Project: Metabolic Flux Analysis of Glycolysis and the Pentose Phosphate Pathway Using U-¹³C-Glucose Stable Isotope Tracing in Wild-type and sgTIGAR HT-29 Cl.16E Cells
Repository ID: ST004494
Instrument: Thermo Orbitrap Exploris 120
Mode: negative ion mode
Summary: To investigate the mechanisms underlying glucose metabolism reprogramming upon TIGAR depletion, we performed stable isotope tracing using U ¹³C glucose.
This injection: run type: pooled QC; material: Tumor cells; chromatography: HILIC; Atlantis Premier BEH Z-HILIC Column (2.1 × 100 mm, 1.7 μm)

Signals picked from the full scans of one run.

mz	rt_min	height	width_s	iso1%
217.0160	6.52	1.5e5	11	-
235.9736	6.52	1.4e5	10	-
319.0298	6.52	1.1e5	4	13
304.5528	6.52	1.0e5	4	24
366.9963	6.52	7.0e4	4	-
203.9477	6.52	6.4e4	4	-
202.9494	6.52	5.4e4	9	-
185.9544	6.52	3.3e4	5	-
318.0333	6.52	2.9e4	4	-
391.0327	6.52	2.7e4	2	-
190.9919	6.52	2.6e4	4	-
204.9451	6.52	2.5e4	6	-
182.9604	6.52	2.3e4	3	-
254.9994	6.52	2.2e4	4	-
247.9373	6.52	2.0e4	4	-
296.8821	6.53	5.5e4	5	-
273.0102	6.53	4.9e4	4	-
174.9923	6.53	4.4e4	6	-
275.0078	6.53	3.3e4	5	-
281.9450	6.53	2.1e4	3	-
284.9108	6.54	9.7e4	5	13
278.8715	6.54	9.5e4	5	14
157.0356	6.54	5.1e4	7	-
281.9720	6.54	2.9e4	4	-
273.4645	6.54	2.1e4	5	-
260.9670	6.54	2.1e4	6	-
230.4585	6.55	6.6e4	4	19
260.8607	6.55	4.5e4	5	-
300.9499	6.55	3.5e4	4	-
160.0378	6.55	6.5e4	2	-
161.0218	6.55	6.5e4	2	-
158.9255	6.55	3.2e4	5	-
184.0105	6.55	3.1e4	7	-
157.0394	6.55	2.7e4	4	-
274.8720	6.55	2.7e4	4	-
159.0422	6.55	2.5e4	3	-
288.9791	6.55	2.3e4	3	-
196.8948	6.56	1.2e5	5	-
178.8844	6.56	6.0e4	5	-
269.4356	6.56	5.0e4	7	-
